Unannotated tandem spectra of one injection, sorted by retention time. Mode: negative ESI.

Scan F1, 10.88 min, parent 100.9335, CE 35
#m/z|Height
100.9328|100
91.0275|34
61.0659|33
60.0350|30

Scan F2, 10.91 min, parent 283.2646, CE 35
#m/z|Height
283.2628|100
183.0111|5

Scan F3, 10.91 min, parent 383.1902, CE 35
#m/z|Height
383.1877|100
365.1767|1
355.3202|3
347.2574|1
339.1980|7
337.3464|4
329.2470|1
321.1880|3
253.2525|1
116.9278|62
100.9329|18
99.9251|9
86.9537|1
84.9381|15
83.9302|1

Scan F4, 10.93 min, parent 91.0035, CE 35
#m/z|Height
86.8767|100
83.1033|93
67.9322|96
50.0340|90

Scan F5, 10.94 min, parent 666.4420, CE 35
#m/z|Height
383.1879|8
130.9434|53
116.9278|3
115.9200|2
100.9330|100
99.9252|1
98.9385|1

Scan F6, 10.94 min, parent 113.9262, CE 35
#m/z|Height
113.9256|84
97.9307|100
92.0118|6
78.0124|7
77.0450|6
56.9046|6
53.0024|6

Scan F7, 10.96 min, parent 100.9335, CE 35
#m/z|Height
100.9328|100
83.9302|63
79.8039|49
76.2894|53
60.5116|51
55.1931|51

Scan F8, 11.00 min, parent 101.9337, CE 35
#m/z|Height
57.1751|100

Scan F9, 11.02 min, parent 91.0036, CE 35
#m/z|Height
74.8976|87
63.8815|76
57.8942|100

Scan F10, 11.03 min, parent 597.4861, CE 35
#m/z|Height
553.3934|5
551.4854|9
518.9619|2
513.1909|3
363.2900|2
344.0893|2
315.0464|8
283.2378|3
281.2474|43
265.1467|2
255.2317|5
241.0104|15
225.2207|3
152.9949|30
102.0191|3
78.9584|9
61.9878|100
51.0221|2

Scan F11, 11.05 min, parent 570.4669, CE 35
#m/z|Height
570.4614|11
524.5020|15
524.4673|7
524.3292|6
510.3340|11
502.2922|46
483.2482|9
480.3063|12
392.2328|11
391.2322|7
383.4517|4
376.2784|4
312.2526|16
305.2472|100
283.2538|7
262.8882|4
255.2314|18
171.1191|4
168.0422|5
152.9950|26
86.1110|4
84.0442|3
78.9584|12
75.9318|4
75.0082|35
60.9100|4

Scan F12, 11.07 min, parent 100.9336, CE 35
#m/z|Height
100.9327|100
78.4527|70
61.1959|87
54.0661|75
52.7215|77
52.3565|97
50.9118|89
50.3708|70

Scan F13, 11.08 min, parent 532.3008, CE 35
#m/z|Height
482.3133|9
480.3073|63
257.2380|5
256.2351|4
255.2318|100
242.0788|2
224.0682|7
168.0421|2
152.9950|2
78.9585|3

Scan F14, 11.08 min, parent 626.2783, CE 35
#m/z|Height
130.9434|66
115.9200|2
100.9330|100

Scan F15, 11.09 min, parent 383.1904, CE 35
#m/z|Height
383.1877|100
365.1783|2
355.3209|6
345.1417|2
339.1979|7
337.3460|21
335.3293|2
321.1880|3
317.2744|1
297.2430|1
280.1704|1
269.2480|1
257.8701|1
204.1197|1
132.9003|1
124.1456|1
123.8987|1
116.9278|63
100.9329|18
99.9251|9
88.9481|2
84.9381|14
67.0486|1

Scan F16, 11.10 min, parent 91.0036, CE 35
#m/z|Height
62.2116|76
60.7363|81
59.7409|88
56.5705|100
50.6163|75
50.2319|67

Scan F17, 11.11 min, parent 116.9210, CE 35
#m/z|Height
116.9207|12
100.9253|15
99.9251|100
73.0288|1

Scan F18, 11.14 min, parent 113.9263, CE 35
#m/z|Height
113.9256|93
97.9307|100
89.0529|6
85.0061|5

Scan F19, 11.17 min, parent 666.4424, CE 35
#m/z|Height
130.9434|54
115.9199|2
100.9330|100

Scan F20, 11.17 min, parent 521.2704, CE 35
#m/z|Height
521.2637|8
453.3176|2
453.2798|77
453.2421|2
452.2762|5
434.2380|1
431.2245|2
313.9054|1
256.2352|100
255.2318|44
248.9581|1
214.0477|2
197.0406|3
196.0370|11
152.9949|5
140.0109|3
116.9277|2
112.9848|1
100.9329|2
78.9585|6
65.9631|1

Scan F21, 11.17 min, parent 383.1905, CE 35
#m/z|Height
383.1878|100
355.3206|4
339.1979|7
337.3457|21
325.1811|3
267.0706|2
255.0280|2
196.1566|2
116.9278|63
100.9330|19
99.9252|11
84.9381|14
66.9134|1
58.9445|2

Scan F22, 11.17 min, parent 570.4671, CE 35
#m/z|Height
570.4627|16
524.4657|11
524.3313|7
510.3327|5
506.3330|3
502.2912|70
483.2497|5
465.9189|4
392.2354|11
391.2332|6
305.2472|100
283.2531|8
279.1959|3
214.0472|4
196.0365|7
168.0422|4
164.1810|3
157.8449|3
152.9951|20
152.9583|3
143.1425|3
140.0110|3
130.9431|5
96.9768|3
78.9584|12
62.9629|2
55.9831|3
50.0539|3

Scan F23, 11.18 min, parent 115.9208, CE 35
#m/z|Height
115.9200|89
99.9251|100
83.9303|2

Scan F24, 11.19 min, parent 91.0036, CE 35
#m/z|Height
81.8400|100
69.1213|84

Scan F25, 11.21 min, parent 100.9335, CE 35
#m/z|Height
100.9327|100
90.5823|65
88.1289|56
80.7895|59
77.8763|62
68.8219|70
67.2940|61
66.6091|59
61.3944|55
60.1280|55
58.8969|57
56.1648|55

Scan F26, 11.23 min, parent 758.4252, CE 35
#m/z|Height
297.1504|1
281.2470|1
100.9330|2
61.9878|100

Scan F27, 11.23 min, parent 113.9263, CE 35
#m/z|Height
113.9255|89
97.9307|100
83.1114|6
81.9358|7

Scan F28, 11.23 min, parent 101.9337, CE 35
#m/z|Height
95.8932|95
79.7203|98
76.3000|98
63.7556|92
60.8646|100
56.6728|87

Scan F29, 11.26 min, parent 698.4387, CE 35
#m/z|Height
698.4335|90
638.4014|3
606.3750|6
478.2915|5
420.2458|13
419.2438|21
418.2400|17
417.2374|5
305.9334|2
282.2515|2
281.2469|10
280.1883|23
279.1854|61
278.1830|100
277.1796|58
255.2316|5
235.1965|3
234.1932|6
207.1651|3
206.1618|5
205.1586|5
174.9554|3
146.9604|2
143.0704|7
130.9434|11
116.9278|2
100.9330|28
91.8780|2

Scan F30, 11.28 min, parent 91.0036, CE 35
#m/z|Height
89.0763|77
89.0209|86
84.9673|71
84.0365|91
76.0238|90
73.9250|81
73.8895|86
73.0863|91
70.0816|81
69.0575|69
64.9245|88
64.0615|76
64.0117|92
63.9724|100
61.0161|74
60.0556|71
59.9844|75
56.9235|78
54.9205|70
51.0279|73
50.9354|70
50.0244|77

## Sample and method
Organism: Homo sapiens
Acquired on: Thermo Fusion Tribrid Orbitrap
Study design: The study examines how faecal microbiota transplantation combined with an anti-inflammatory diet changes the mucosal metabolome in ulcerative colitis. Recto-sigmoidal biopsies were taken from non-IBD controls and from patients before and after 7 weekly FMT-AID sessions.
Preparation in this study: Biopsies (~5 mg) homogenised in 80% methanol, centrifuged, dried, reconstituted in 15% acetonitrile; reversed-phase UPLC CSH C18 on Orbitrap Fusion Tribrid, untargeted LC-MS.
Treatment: before FMT-AID
Material: colon biopsy
Clinical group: ulcerative colitis
Run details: chromatography: Reversed phase; ACQUITY UPLC CSH C18 (100 x 1 mm, 1.7 um)
Project: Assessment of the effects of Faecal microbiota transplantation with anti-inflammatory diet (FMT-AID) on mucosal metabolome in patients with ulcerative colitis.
